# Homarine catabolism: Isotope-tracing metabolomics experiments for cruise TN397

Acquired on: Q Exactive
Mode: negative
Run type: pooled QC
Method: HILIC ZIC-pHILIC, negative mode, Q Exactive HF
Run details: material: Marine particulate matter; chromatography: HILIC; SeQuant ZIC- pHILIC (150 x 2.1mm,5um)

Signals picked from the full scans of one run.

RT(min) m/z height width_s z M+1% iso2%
13.88 132.0386 4.9e4 26 - - -
13.88 155.0454 4.7e4 30 - - -
13.88 251.1051 4.2e4 9 - - -
13.90 140.9646 1.1e5 98 - - -
13.90 85.0396 6.9e4 57 - - -
13.90 109.0509 5.8e4 9 - - -
13.90 137.0540 5.8e4 10 - - -
13.90 61.0089 4.9e4 22 - - -
13.90 100.9981 4.3e4 11 - - -
13.91 179.0556 2.3e5 11 - - -
13.91 123.0301 5.3e4 32 - - -
13.93 147.0668 3.7e5 67 - - -
13.93 108.0556 1.9e5 47 - - -
13.93 123.0189 1.4e5 46 - - -
13.93 203.0934 9.9e4 26 - - -
13.93 101.0345 8.6e4 31 - - -
13.93 61.0269 8.5e4 12 - - -
13.93 176.0459 8.1e4 12 - - -
13.93 241.0119 7.4e4 9 - - -
13.93 122.0713 6.0e4 18 - - -
13.93 242.1048 5.9e4 10 - - -
13.93 197.0827 5.7e4 6 - - -
13.93 137.0710 5.3e4 16 - - -
13.93 139.0616 5.2e4 30 - - -
13.93 217.0843 5.1e4 8 - - -
13.93 172.0703 5.1e4 12 - - -
13.93 170.0466 5.0e4 32 - - -
13.93 168.0771 4.7e4 16 - - -
13.94 146.0545 8.9e4 56 - - -
13.94 91.0389 5.2e4 66 - - -
13.96 199.0734 5.5e4 45 - - -
13.98 134.9809 1.6e5 55 - - -
13.98 99.0552 5.1e4 45 - - -
14.01 149.0347 6.3e4 34 - - -
14.01 158.0352 5.9e4 33 - - -
14.01 180.0774 5.1e4 16 - - -
14.01 82.0480 4.2e4 11 - - -
14.01 96.0273 4.2e4 6 - - -
14.02 148.9610 1.9e5 94 - - -
14.05 103.0290 6.2e4 18 - - -
14.05 149.9619 5.2e4 6 - - -
14.07 192.9719 8.7e4 42 - - -
14.07 147.0555 6.0e4 46 - - -
14.07 172.0510 5.7e4 15 - - -
14.07 182.0466 4.5e4 15 - - -
14.08 96.0192 6.3e4 28 - - -
14.08 256.9468 5.1e4 34 - - -
14.10 120.0193 1.7e5 53 - - -
14.10 135.0554 1.7e5 57 - - -
14.10 107.0368 1.4e5 36 - - -
14.10 93.0195 7.5e4 13 - - -
14.10 141.0006 7.0e4 33 - - -
14.10 96.0444 6.4e4 45 - - -
14.10 199.0620 6.3e4 33 - - -
14.10 123.0666 5.2e4 18 - - -
14.11 215.0739 9.0e4 21 - - -
14.11 119.0353 8.8e4 43 - - -
14.11 176.0824 6.4e4 42 - - -
14.11 188.0938 5.9e4 12 - - -
14.11 241.0844 5.1e4 18 - - -
14.11 206.0681 4.2e4 14 - - -
14.13 210.0592 9.0e4 30 - - -
14.14 102.9876 4.3e4 22 - - -
14.16 112.9982 1.7e5 33 - - -
14.16 100.9845 1.2e5 107 - - -
14.18 132.9834 5.2e5 25 - - -
14.18 75.9934 3.0e5 146 - - -
14.18 112.0142 8.5e4 22 - - -
14.18 68.0242 8.4e4 34 - - -
14.18 94.9559 4.8e4 19 - - -
14.18 114.0550 4.2e4 71 - - -
14.19 61.0268 9.0e4 19 - - -
14.19 172.9762 8.5e4 57 - - -
14.19 97.9720 6.6e4 56 - - -
14.21 82.9598 6.8e4 79 - - -
14.21 108.0323 4.3e4 36 - - -
14.22 213.0890 8.4e4 31 - - -
14.22 230.1047 7.0e4 41 - - -
14.22 211.0735 5.6e4 20 - - -
14.22 229.0843 5.3e4 11 - - -
14.22 107.0604 4.2e4 23 - - -
14.24 183.0671 1.2e5 24 - - -
14.24 135.0667 1.2e5 32 - - -
14.24 162.0302 6.6e4 41 - - -
14.24 164.0652 6.3e4 29 - - -
14.24 165.0410 5.7e4 6 - - -
14.24 147.0555 4.8e4 18 - - -
14.24 218.1046 4.6e4 19 - - -
14.24 119.0478 4.4e4 15 - - -
14.25 83.9930 6.1e4 58 - - -
14.27 76.9902 3.6e5 141 - - -
14.27 190.9743 1.6e5 79 - - -
14.27 168.9805 1.0e5 7 - - -
14.27 191.9751 8.6e4 38 - - -
14.27 177.0412 5.4e4 10 - - -
14.27 164.0571 5.3e4 8 - - -
14.27 66.0165 4.3e4 10 - - -
14.28 61.0029 1.4e5 18 - - -
14.28 259.0226 8.3e4 21 - - -
14.30 239.1056 5.4e4 63 - - -
14.30 132.0387 5.2e4 20 - - -
14.31 158.0465 1.1e5 24 - - -
14.31 87.0188 1.0e5 73 - - -
14.31 204.0887 8.5e4 53 - - -
14.31 61.0366 7.5e4 7 - - -
14.31 131.0605 5.2e4 10 - - -
14.31 124.0587 4.7e4 18 - - -
14.33 126.0299 6.7e4 30 - - -
14.34 61.0270 6.5e4 14 - - -
14.34 61.0108 4.7e4 13 - - -
14.34 135.0385 4.3e4 27 - - -
14.38 108.0444 5.3e4 18 - - -
14.38 122.0238 4.9e4 7 - - -
14.39 223.0459 7.1e4 10 - - -
14.39 148.0620 6.0e4 18 - - -
14.41 61.0094 6.1e4 17 - - -
14.42 132.9834 4.5e5 7 - - -
14.42 83.0433 4.4e4 6 - - -
14.44 206.9521 9.0e4 9 - - -
14.44 167.0568 5.0e4 16 - - -
14.44 162.0301 4.9e4 8 - - -
14.45 207.0883 4.3e4 6 - - -
14.47 149.0541 5.4e4 18 - - -
14.48 151.0505 8.7e4 53 - - -
14.48 112.0029 5.5e4 18 - - -
14.48 82.0480 4.3e4 16 - - -
14.50 138.0663 2.5e5 21 - - -
14.50 125.0711 5.1e4 18 - - -
14.51 107.0240 3.9e5 8 - - -
14.51 114.0186 2.2e5 139 - - -
14.51 176.9319 5.9e4 4 - - -
14.51 164.0571 5.1e4 6 - - -
14.53 61.0358 1.3e5 5 - - -
14.53 214.0807 1.0e5 7 - - -
14.56 118.9409 3.4e5 5 - - -
14.57 75.0076 3.3e5 224 - - -
14.57 158.0075 3.1e5 220 - - -
14.60 61.1149 5.1e5 6 - - -
14.62 152.9168 4.3e5 10 - - -
14.63 227.0878 3.8e5 6 - - -
14.63 217.8974 3.1e5 6 - - -
14.66 61.0026 4.6e5 12 - - -
14.66 218.8935 4.3e5 7 - - -
14.66 620.8502 3.9e5 6 - - -
14.69 84.0080 4.5e5 17 - - -
14.69 133.0510 4.3e5 5 - - -
14.71 96.9839 5.3e5 17 - - -
14.74 124.9539 5.6e5 13 - - -
14.74 88.0029 3.9e5 23 - - -
14.74 227.0876 3.1e5 6 - - -
14.75 93.0335 4.0e5 16 - - -
14.75 195.0695 3.3e5 5 - - -
14.77 81.9520 3.7e5 9 - - -
14.77 123.6100 2.6e5 14 - - -
14.78 61.1149 5.2e5 18 - - -
14.81 118.9410 4.3e5 21 - - -
14.81 97.0292 2.2e5 5 - - -
14.83 171.0669 4.6e5 12 - - -
14.83 111.0551 4.0e5 5 - - -
14.83 218.8935 2.8e5 11 - - -
14.85 87.0441 3.5e5 13 - - -
14.88 75.0076 4.7e5 75 - - -
14.88 217.8974 2.9e5 7 - - -
14.89 96.7133 5.0e5 6 - - -
14.91 96.8702 3.4e5 13 - - -
14.91 61.0360 2.2e5 15 - - -
14.91 227.0869 1.6e5 9 - - -
14.92 137.9399 4.3e5 22 - - -
14.96 97.0102 5.0e5 7 - - -
14.96 89.0134 2.8e5 25 - - -
14.96 183.0670 1.3e5 13 - - -
14.97 97.0396 4.8e5 23 - - -
14.97 150.0665 4.6e5 118 - - -
14.97 157.0512 4.5e5 32 - - -
14.97 147.0668 3.9e5 29 - - -
14.97 125.0347 3.3e5 24 - - -
14.97 162.0665 3.1e5 22 - - -
14.97 189.0777 2.8e5 6 - - -
14.97 160.0509 2.8e5 21 - - -
14.97 144.0559 2.5e5 10 - - -
14.97 101.0597 2.4e5 16 - - -
14.97 172.0622 2.4e5 17 - - -
14.97 140.0456 2.3e5 7 - - -
14.97 177.0776 2.3e5 23 - - -
14.97 146.0351 1.9e5 19 - - -
14.97 134.0714 1.8e5 21 - - -
14.97 96.0080 1.6e5 27 - - -
14.97 255.2331 1.4e5 40 - - -
14.97 174.0666 1.2e5 17 - - -
14.99 67.0289 3.4e5 14 - - -
14.99 111.0189 3.0e5 28 - - -
14.99 149.0460 2.4e5 84 - - -
14.99 108.0556 2.1e5 10 - - -
14.99 113.0345 1.8e5 22 - - -
14.99 138.0300 1.8e5 18 - - -
14.99 173.0826 1.7e5 19 - - -
14.99 158.0465 1.1e5 19 - - -
15.00 130.0401 5.5e5 35 - - -
15.00 116.0244 2.7e5 19 - - -
15.00 119.0241 2.5e5 17 - - -
